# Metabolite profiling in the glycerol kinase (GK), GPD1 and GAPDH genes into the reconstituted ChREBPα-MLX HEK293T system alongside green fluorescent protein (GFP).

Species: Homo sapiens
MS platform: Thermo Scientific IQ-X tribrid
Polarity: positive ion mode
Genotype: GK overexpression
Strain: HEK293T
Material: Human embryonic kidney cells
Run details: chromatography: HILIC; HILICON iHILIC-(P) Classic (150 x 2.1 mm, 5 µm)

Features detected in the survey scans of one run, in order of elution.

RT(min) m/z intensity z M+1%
1.58 271.118 2.2e5 - -
1.58 208.134 1.9e5 - -
1.58 259.118 1.9e5 - -
1.58 722.513 1.7e5 - -
1.58 274.129 1.6e5 - -
1.58 397.273 1.4e5 - -
1.58 283.117 1.4e5 - -
1.58 318.155 1.3e5 - -
1.58 239.091 7.6e4 - -
1.58 402.211 6.7e4 - -
1.58 331.176 5.9e4 - -
1.58 348.148 5.7e4 - -
1.60 391.285 4.6e5 - -
1.60 585.271 3.7e5 - -
1.60 149.024 2.6e5 - -
1.60 690.508 2.3e5 - -
1.60 217.107 2.2e5 - -
1.62 199.181 5.9e5 - -
1.62 211.097 4.8e5 - -
1.62 339.290 4.8e5 - -
1.62 341.306 3.8e5 - -
1.62 315.134 3.8e5 1 32
1.62 348.185 2.2e5 - -
1.62 204.123 2.0e5 - -
1.62 257.102 1.7e5 - -
1.62 302.208 1.6e5 - -
1.62 300.144 1.2e5 - -
1.62 281.079 1.2e5 - -
1.62 265.106 1.1e5 - -
1.62 210.113 1.0e5 - -
1.62 168.066 7.5e4 - -
1.65 342.239 4.7e5 - -
1.65 258.134 4.7e5 - -
1.65 229.107 4.7e5 - -
1.65 241.107 4.0e5 - -
1.65 313.238 2.2e5 - -
1.65 332.153 1.8e5 - -
1.65 223.097 1.5e5 - -
1.65 255.196 1.5e5 - -
1.65 207.102 1.5e5 - -
1.65 362.182 8.0e4 - -
1.65 330.156 7.6e4 - -
1.65 327.144 6.8e4 - -
1.67 231.171 6.2e5 - -
1.67 271.191 5.5e5 - -
1.67 258.170 4.7e5 - -
1.67 253.180 4.6e5 - -
1.67 295.191 4.4e5 - -
1.67 218.139 3.8e5 - -
1.67 309.170 3.7e5 - -
1.67 304.122 3.7e5 - -
1.67 555.294 3.1e5 - -
1.67 309.206 2.8e5 - -
1.67 298.165 2.4e5 - -
1.67 223.169 1.8e5 - -
1.67 351.217 1.7e5 - -
1.67 277.144 1.7e5 - -
1.67 342.192 1.6e5 - -
1.67 353.233 1.6e5 - -
1.67 356.207 1.6e5 - -
1.67 349.203 1.6e5 - -
1.67 286.202 1.6e5 - -
1.67 293.212 1.6e5 - -
1.67 297.206 1.5e5 - -
1.67 372.203 1.5e5 - -
1.67 267.196 1.4e5 - -
1.67 365.196 1.4e5 - -
1.67 279.196 1.3e5 - -
1.67 383.244 1.3e5 - -
1.67 263.165 1.3e5 - -
1.67 291.196 1.3e5 - -
1.67 381.228 1.2e5 - -
1.67 335.222 1.2e5 - -
1.67 149.133 1.2e5 - -
1.67 321.207 1.2e5 - -
1.67 241.180 1.1e5 - -
1.67 279.122 1.0e5 - -
1.67 330.228 1.0e5 - -
1.70 325.201 6.1e5 - -
1.70 812.615 6.0e5 1 46
1.70 796.621 5.3e5 1 50
1.70 141.091 5.1e5 - -
1.70 244.154 5.0e5 - -
1.70 836.616 4.9e5 1 48
1.70 665.307 4.8e5 - -
1.70 814.632 4.4e5 1 45
1.70 818.607 4.1e5 - -
1.70 332.171 4.1e5 - -
1.70 281.175 4.0e5 - -
1.70 300.181 4.0e5 - -
1.70 256.155 4.0e5 - -
1.70 820.621 3.5e5 - -
1.70 87.400 3.5e5 - -
1.70 790.575 3.4e5 - -
1.70 295.154 3.2e5 - -
1.70 299.186 3.1e5 - -
1.70 323.186 2.9e5 - -
1.70 798.541 2.9e5 1 53
1.70 344.207 2.7e5 - -
1.70 358.223 2.7e5 - -
1.70 307.191 2.7e5 - -
1.70 311.222 2.6e5 - -
1.70 796.526 2.4e5 - -
1.70 239.164 2.4e5 - -
1.70 313.201 2.1e5 - -
1.70 339.217 2.0e5 - -
1.70 337.202 2.0e5 - -
1.70 235.169 1.9e5 - -
1.70 388.234 1.9e5 - -
1.70 314.197 1.8e5 - -
1.70 307.154 1.8e5 - -
1.70 360.239 1.8e5 - -
1.70 277.180 1.7e5 - -
1.70 367.212 1.7e5 - -
1.70 242.139 1.6e5 - -
1.70 355.212 1.6e5 - -
1.70 369.228 1.6e5 - -
1.70 353.196 1.6e5 - -
1.70 335.186 1.5e5 - -
1.70 321.170 1.5e5 - -
1.70 293.138 1.3e5 - -
1.70 351.180 1.3e5 - -
1.70 328.176 1.2e5 - -
1.70 383.207 1.2e5 - -
1.70 365.233 1.0e5 - -
1.70 418.244 9.9e4 - -
1.70 381.191 9.8e4 - -
1.70 285.206 9.7e4 - -
1.70 284.149 8.5e4 - -
1.70 249.112 8.3e4 - -
1.70 395.207 7.5e4 - -
1.72 251.128 6.7e5 - -
1.72 744.554 6.6e5 1 51
1.72 213.112 6.4e5 - -
1.72 742.575 6.3e5 1 58
1.72 302.197 6.0e5 - -
1.72 754.537 5.5e5 1 50
1.72 285.170 5.5e5 - -
1.72 774.599 5.3e5 1 57
1.72 225.112 5.3e5 1 13
1.72 84.509 5.1e5 - -
1.72 311.186 5.1e5 - -
1.72 316.176 5.1e5 - -
1.72 167.107 4.8e5 - -
1.72 207.138 4.3e5 - -
1.72 195.102 4.2e5 - -
1.72 225.149 4.1e5 - -
1.72 293.175 4.1e5 - -
1.72 84.511 4.0e5 - -
1.72 374.218 4.0e5 - -
1.72 330.192 3.8e5 - -
1.72 181.086 3.5e5 - -
1.72 163.133 3.4e5 - -
1.72 314.160 3.4e5 - -
1.72 279.159 3.3e5 - -
1.72 84.285 3.1e5 - -
1.72 249.149 2.9e5 - -
1.72 81.506 2.8e5 - -
1.72 325.165 2.6e5 - -
1.72 339.180 2.5e5 - -
1.72 221.117 2.5e5 - -
1.72 316.212 2.5e5 - -
1.72 297.133 2.4e5 - -
1.72 107.086 2.4e5 - -
1.72 84.620 2.4e5 - -
1.72 346.223 2.1e5 - -
1.72 184.073 1.9e5 - -
1.72 311.149 1.9e5 - -
1.72 212.165 1.9e5 - -
1.72 343.212 1.8e5 - -
1.72 265.180 1.7e5 - -
1.72 230.139 1.7e5 - -
1.72 337.165 1.6e5 - -
1.72 221.154 1.5e5 - -
1.72 179.143 1.5e5 - -
1.72 175.112 1.5e5 - -
1.72 320.207 1.5e5 - -
1.72 199.133 1.4e5 - -
1.72 161.133 1.3e5 - -
1.72 111.044 1.2e5 - -
1.72 390.213 1.1e5 - -
1.72 193.086 1.0e5 - -
1.72 432.260 1.0e5 - -
1.72 397.223 9.6e4 - -
1.72 367.174 9.1e4 - -
1.72 329.160 8.7e4 - -
1.72 233.117 8.7e4 - -
1.72 180.110 6.9e4 - -
1.75 690.544 6.6e5 1 35
1.75 692.559 6.6e5 1 56
1.75 229.144 6.2e5 - -
1.75 193.122 6.0e5 - -
1.75 269.175 5.9e5 1 16
1.75 121.101 5.9e5 - -
1.75 297.170 5.8e5 - -
1.75 720.553 5.8e5 1 53
1.75 315.181 5.8e5 - -
1.75 111.081 5.7e5 - -
1.75 255.159 5.5e5 1 21
1.75 328.223 5.1e5 - -
